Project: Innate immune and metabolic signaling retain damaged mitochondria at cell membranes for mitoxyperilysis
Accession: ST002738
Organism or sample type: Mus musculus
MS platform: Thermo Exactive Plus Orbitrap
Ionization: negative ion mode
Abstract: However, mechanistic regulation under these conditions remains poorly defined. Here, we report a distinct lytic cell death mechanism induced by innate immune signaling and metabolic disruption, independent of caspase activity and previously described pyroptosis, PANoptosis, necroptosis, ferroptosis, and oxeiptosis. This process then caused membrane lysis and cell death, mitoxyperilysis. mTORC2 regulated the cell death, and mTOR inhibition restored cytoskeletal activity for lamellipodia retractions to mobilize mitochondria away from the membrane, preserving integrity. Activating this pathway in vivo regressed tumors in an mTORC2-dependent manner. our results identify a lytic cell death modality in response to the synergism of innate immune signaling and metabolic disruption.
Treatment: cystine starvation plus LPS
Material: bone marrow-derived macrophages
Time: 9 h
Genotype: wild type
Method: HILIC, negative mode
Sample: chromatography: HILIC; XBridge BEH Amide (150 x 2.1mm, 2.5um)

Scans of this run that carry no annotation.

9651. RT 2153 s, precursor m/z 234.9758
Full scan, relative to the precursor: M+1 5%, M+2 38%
dominant, 40-100%: m/z 59.013
minor, 0-10%: m/z 131.973, 175.963

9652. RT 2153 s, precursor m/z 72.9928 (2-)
dominant, 40-100%: m/z 72.993
minor, 0-10%: m/z 50.892, 55.059, 68.690, 87.914

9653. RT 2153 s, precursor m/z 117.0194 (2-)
dominant, 40-100%: m/z 73.029
intermediate, 10-40%: m/z 117.019
minor, 0-10%: m/z 59.013, 71.050, 99.009

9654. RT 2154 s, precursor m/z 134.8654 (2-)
dominant, 40-100%: m/z 134.865
minor, 0-10%: m/z 76.970

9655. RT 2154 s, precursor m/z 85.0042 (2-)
dominant, 40-100%: m/z 85.004
intermediate, 10-40%: m/z 57.993
minor, 0-10%: m/z 50.415, 54.931, 55.649, 68.671, 70.989, 78.373, 93.200, 99.772

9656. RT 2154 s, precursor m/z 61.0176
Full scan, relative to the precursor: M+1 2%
dominant, 40-100%: m/z 61.018
minor, 0-10%: m/z 60.988, 60.993

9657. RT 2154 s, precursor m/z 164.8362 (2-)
dominant, 40-100%: m/z 164.836
minor, 0-10%: m/z 58.131, 67.038, 67.440, 73.895, 74.863, 93.034, 101.665, 104.550, 121.030

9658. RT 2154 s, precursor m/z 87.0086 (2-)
dominant, 40-100%: m/z 87.009
intermediate, 10-40%: m/z 50.733, 51.228, 51.501, 58.256, 79.070, 79.851, 102.594

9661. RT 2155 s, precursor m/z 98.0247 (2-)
dominant, 40-100%: m/z 98.025
minor, 0-10%: m/z 50.266, 55.275, 70.637, 71.013, 71.204, 91.634, 92.643, 101.252, 107.682, 115.855

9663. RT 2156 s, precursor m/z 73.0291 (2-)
dominant, 40-100%: m/z 73.029
minor, 0-10%: m/z 54.619, 56.910, 61.750, 67.845, 75.293, 76.026, 77.213

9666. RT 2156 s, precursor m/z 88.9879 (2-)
dominant, 40-100%: m/z 59.013
intermediate, 10-40%: m/z 60.993, 88.988
minor, 0-10%: m/z 52.041, 52.435, 52.511, 54.716, 56.810, 58.800, 59.703, 62.438, 62.604, 63.987, 66.936, 68.901, 91.634, 99.963

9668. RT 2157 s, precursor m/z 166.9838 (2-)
dominant, 40-100%: m/z 148.973, 166.984
minor, 0-10%: m/z 132.868, 138.953, 184.995

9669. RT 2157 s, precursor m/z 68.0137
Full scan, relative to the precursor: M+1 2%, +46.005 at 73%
dominant, 40-100%: m/z 50.003, 68.014
minor, 0-10%: m/z 65.998

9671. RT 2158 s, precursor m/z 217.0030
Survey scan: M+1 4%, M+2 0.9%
dominant, 40-100%: m/z 59.013, 174.993
minor, 0-10%: m/z 217.003

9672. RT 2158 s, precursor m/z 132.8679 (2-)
dominant, 40-100%: m/z 132.868
intermediate, 10-40%: m/z 71.013, 115.004
minor, 0-10%: m/z 59.013, 72.993, 75.008, 89.024

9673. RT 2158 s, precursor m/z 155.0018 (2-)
dominant, 40-100%: m/z 78.047, 78.959, 80.344, 93.041, 95.050, 96.970, 107.170, 109.330, 111.045, 113.609, 118.178, 138.257, 157.854, 162.809, 167.106, 168.558, 172.958

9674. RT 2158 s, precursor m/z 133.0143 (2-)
dominant, 40-100%: m/z 71.013, 115.004, 133.014
intermediate, 10-40%: m/z 72.993
minor, 0-10%: m/z 59.013, 89.024, 91.633

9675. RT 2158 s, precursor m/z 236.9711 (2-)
dominant, 40-100%: m/z 59.013
intermediate, 10-40%: m/z 194.982
minor, 0-10%: m/z 133.968, 176.971, 177.958

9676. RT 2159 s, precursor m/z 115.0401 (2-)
dominant, 40-100%: m/z 71.050, 115.040
intermediate, 10-40%: m/z 59.013, 71.013
minor, 0-10%: m/z 55.904, 56.181, 69.034, 80.978, 82.166, 84.314, 91.633, 97.012, 97.029, 105.867, 126.957

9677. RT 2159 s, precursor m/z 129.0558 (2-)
dominant, 40-100%: m/z 59.013, 129.056
intermediate, 10-40%: m/z 57.034, 83.050, 85.029, 85.066, 111.045
minor, 0-10%: m/z 54.525, 58.179, 58.986, 69.246, 71.132, 76.146, 77.323, 83.290, 90.279, 92.682, 99.417, 103.381, 111.506, 127.110, 149.537

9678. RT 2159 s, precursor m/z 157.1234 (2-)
dominant, 40-100%: m/z 157.123
intermediate, 10-40%: m/z 113.097
minor, 0-10%: m/z 51.858, 55.258, 56.042, 57.034, 57.235, 59.013, 64.977, 75.008, 76.866, 87.527, 93.908, 97.066, 112.923, 114.886, 136.348, 139.076, 150.956, 168.226

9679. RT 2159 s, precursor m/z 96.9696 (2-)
dominant, 40-100%: m/z 78.959
intermediate, 10-40%: m/z 96.970

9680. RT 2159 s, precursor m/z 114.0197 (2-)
dominant, 40-100%: m/z 96.009
intermediate, 10-40%: m/z 52.019, 72.009, 72.993, 114.020
minor, 0-10%: m/z 52.033, 52.607, 52.793, 55.895, 59.032, 59.719, 60.481, 65.230, 67.758, 72.734, 81.383, 86.578, 93.846, 97.397, 97.449, 126.130, 126.320

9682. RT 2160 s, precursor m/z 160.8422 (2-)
dominant, 40-100%: m/z 160.842
minor, 0-10%: m/z 145.891

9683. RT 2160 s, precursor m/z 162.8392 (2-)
dominant, 40-100%: m/z 162.839
minor, 0-10%: m/z 119.050

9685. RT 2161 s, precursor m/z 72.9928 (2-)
dominant, 40-100%: m/z 72.993
minor, 0-10%: m/z 50.734, 56.889, 58.573, 66.818, 67.210, 76.839

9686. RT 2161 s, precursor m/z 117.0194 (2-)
dominant, 40-100%: m/z 73.029
intermediate, 10-40%: m/z 99.009, 117.019
minor, 0-10%: m/z 59.013, 71.050

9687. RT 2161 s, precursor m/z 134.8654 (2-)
dominant, 40-100%: m/z 134.865
minor, 0-10%: m/z 134.976, 135.045

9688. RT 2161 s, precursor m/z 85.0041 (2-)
dominant, 40-100%: m/z 85.004
intermediate, 10-40%: m/z 57.993
minor, 0-10%: m/z 51.721, 52.390, 53.865, 65.546, 69.868, 80.302, 91.633, 93.378, 97.158

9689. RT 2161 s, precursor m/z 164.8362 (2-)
dominant, 40-100%: m/z 164.836
minor, 0-10%: m/z 50.846, 64.031, 65.711, 68.994, 73.729, 74.118, 90.012, 90.899, 93.034, 97.705, 104.126, 121.030, 123.871, 141.523, 151.597

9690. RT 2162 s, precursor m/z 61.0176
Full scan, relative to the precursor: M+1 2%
dominant, 40-100%: m/z 61.018
minor, 0-10%: m/z 60.988, 60.993

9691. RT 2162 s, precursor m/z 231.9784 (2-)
dominant, 40-100%: m/z 59.013
intermediate, 10-40%: m/z 187.989
minor, 0-10%: m/z 143.999

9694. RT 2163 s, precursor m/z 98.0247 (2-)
dominant, 40-100%: m/z 98.025
minor, 0-10%: m/z 52.530, 53.411, 56.700, 62.419, 71.013, 71.983, 72.472, 75.545, 88.939, 91.633

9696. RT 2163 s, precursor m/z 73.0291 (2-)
dominant, 40-100%: m/z 73.029
minor, 0-10%: m/z 50.814, 67.008, 70.078, 71.170

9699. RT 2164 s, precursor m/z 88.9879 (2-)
dominant, 40-100%: m/z 59.013, 60.993
intermediate, 10-40%: m/z 88.988
minor, 0-10%: m/z 50.462, 52.898, 59.619, 60.604, 60.605, 66.414, 67.022, 69.771, 77.616, 95.448, 99.842, 100.632, 102.809

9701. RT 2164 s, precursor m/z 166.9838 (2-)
dominant, 40-100%: m/z 148.973, 166.984
minor, 0-10%: m/z 132.868, 138.953, 184.995

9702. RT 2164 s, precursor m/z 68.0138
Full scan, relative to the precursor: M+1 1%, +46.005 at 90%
dominant, 40-100%: m/z 50.003, 68.014
minor, 0-10%: m/z 65.998

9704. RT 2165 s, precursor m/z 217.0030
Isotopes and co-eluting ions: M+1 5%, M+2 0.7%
dominant, 40-100%: m/z 59.013, 174.993
minor, 0-10%: m/z 217.003

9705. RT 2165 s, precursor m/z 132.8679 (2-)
dominant, 40-100%: m/z 115.004, 132.868
intermediate, 10-40%: m/z 71.013
minor, 0-10%: m/z 59.013, 72.993, 89.024

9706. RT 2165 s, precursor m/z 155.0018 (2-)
dominant, 40-100%: m/z 56.129, 64.851, 67.441, 68.724, 72.993, 74.710, 74.866, 88.423, 95.050, 96.053, 98.627, 107.658, 110.285, 113.061, 117.543, 119.214, 130.433, 139.800, 157.168, 160.410, 172.958
intermediate, 10-40%: m/z 51.384

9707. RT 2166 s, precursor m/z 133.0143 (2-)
dominant, 40-100%: m/z 71.013, 115.004, 133.014
intermediate, 10-40%: m/z 72.993
minor, 0-10%: m/z 59.013, 75.008, 76.970, 89.024, 91.632

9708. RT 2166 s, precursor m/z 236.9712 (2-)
dominant, 40-100%: m/z 59.013
intermediate, 10-40%: m/z 194.982
minor, 0-10%: m/z 133.968, 177.958

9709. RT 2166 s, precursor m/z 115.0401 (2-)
dominant, 40-100%: m/z 71.050, 115.040
intermediate, 10-40%: m/z 59.013, 71.013, 97.030
minor, 0-10%: m/z 52.747, 60.541, 62.392, 72.199, 73.029, 73.040, 79.800, 81.986, 84.313, 91.633, 95.725, 97.013, 117.560, 119.958, 130.355, 132.036, 132.198

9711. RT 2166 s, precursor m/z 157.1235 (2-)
dominant, 40-100%: m/z 157.123
intermediate, 10-40%: m/z 75.008
minor, 0-10%: m/z 52.177, 52.182, 57.034, 58.435, 59.013, 60.666, 64.938, 68.169, 72.022, 73.383, 80.754, 97.066, 98.536, 112.922, 113.061, 113.097, 114.989, 136.489, 139.077

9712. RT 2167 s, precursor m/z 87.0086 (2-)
dominant, 40-100%: m/z 87.009
intermediate, 10-40%: m/z 67.544, 69.185, 70.788, 71.329, 80.486, 81.993, 91.147, 97.861
minor, 0-10%: m/z 85.133, 88.986

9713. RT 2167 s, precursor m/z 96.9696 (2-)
dominant, 40-100%: m/z 78.959
intermediate, 10-40%: m/z 96.970

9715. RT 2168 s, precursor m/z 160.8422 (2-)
dominant, 40-100%: m/z 160.842
minor, 0-10%: m/z 125.900

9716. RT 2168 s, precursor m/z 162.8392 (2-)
dominant, 40-100%: m/z 162.839
minor, 0-10%: m/z 91.633, 119.050

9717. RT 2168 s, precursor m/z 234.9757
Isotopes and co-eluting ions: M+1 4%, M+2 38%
dominant, 40-100%: m/z 59.013
minor, 0-10%: m/z 131.973, 175.963

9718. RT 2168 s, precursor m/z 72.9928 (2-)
dominant, 40-100%: m/z 72.993
minor, 0-10%: m/z 50.136, 51.609, 53.840, 54.064, 57.465, 62.824, 68.859, 76.968, 77.611, 79.322, 82.445

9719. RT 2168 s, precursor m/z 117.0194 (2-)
dominant, 40-100%: m/z 73.029
intermediate, 10-40%: m/z 99.009, 117.019
minor, 0-10%: m/z 59.013, 71.050

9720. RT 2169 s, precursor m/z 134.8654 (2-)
dominant, 40-100%: m/z 134.865
minor, 0-10%: m/z 134.976, 135.045, 135.051

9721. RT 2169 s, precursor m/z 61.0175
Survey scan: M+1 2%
dominant, 40-100%: m/z 61.018
minor, 0-10%: m/z 60.988, 60.993

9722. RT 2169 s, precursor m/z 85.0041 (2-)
dominant, 40-100%: m/z 85.004
intermediate, 10-40%: m/z 57.993
minor, 0-10%: m/z 50.385, 51.713, 65.052, 68.720, 70.347, 71.982, 81.555, 91.633

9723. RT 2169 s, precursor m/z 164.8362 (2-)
dominant, 40-100%: m/z 164.836
minor, 0-10%: m/z 51.275, 51.511, 54.029, 57.037, 57.070, 62.571, 65.442, 66.598, 74.246, 79.164, 88.195, 93.034, 102.624, 105.540, 121.030, 123.892, 130.724

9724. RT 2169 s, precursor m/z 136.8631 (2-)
dominant, 40-100%: m/z 136.863
minor, 0-10%: m/z 50.267, 53.927, 57.685, 60.010, 61.991, 63.566, 63.943, 65.039, 70.584, 75.270, 80.150, 91.634, 91.828, 93.035, 94.981, 117.771, 120.178, 123.500, 159.193

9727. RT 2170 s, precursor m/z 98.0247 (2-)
dominant, 40-100%: m/z 98.025
minor, 0-10%: m/z 54.165, 54.228, 64.107, 67.429, 67.920, 70.029, 91.634

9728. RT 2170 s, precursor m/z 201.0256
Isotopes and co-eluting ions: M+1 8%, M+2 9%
dominant, 40-100%: m/z 59.013
intermediate, 10-40%: m/z 125.097
minor, 0-10%: m/z 157.036, 159.015, 201.026

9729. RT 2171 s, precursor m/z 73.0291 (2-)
dominant, 40-100%: m/z 73.029
minor, 0-10%: m/z 50.091, 53.645, 59.067, 60.564, 79.610, 83.287, 89.385

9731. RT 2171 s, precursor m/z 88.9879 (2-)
dominant, 40-100%: m/z 59.013, 60.993
intermediate, 10-40%: m/z 88.988
minor, 0-10%: m/z 59.618, 67.909, 71.144, 71.356, 71.480, 75.224, 76.037, 76.349, 80.851, 90.497, 107.688, 108.919

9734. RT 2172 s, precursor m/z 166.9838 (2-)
dominant, 40-100%: m/z 148.973, 166.984
minor, 0-10%: m/z 132.868, 138.953, 184.994

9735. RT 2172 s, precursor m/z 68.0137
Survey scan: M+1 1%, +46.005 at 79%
dominant, 40-100%: m/z 50.003, 68.014
minor, 0-10%: m/z 65.998

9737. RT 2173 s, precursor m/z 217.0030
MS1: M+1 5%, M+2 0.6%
dominant, 40-100%: m/z 59.013, 174.993
minor, 0-10%: m/z 217.003
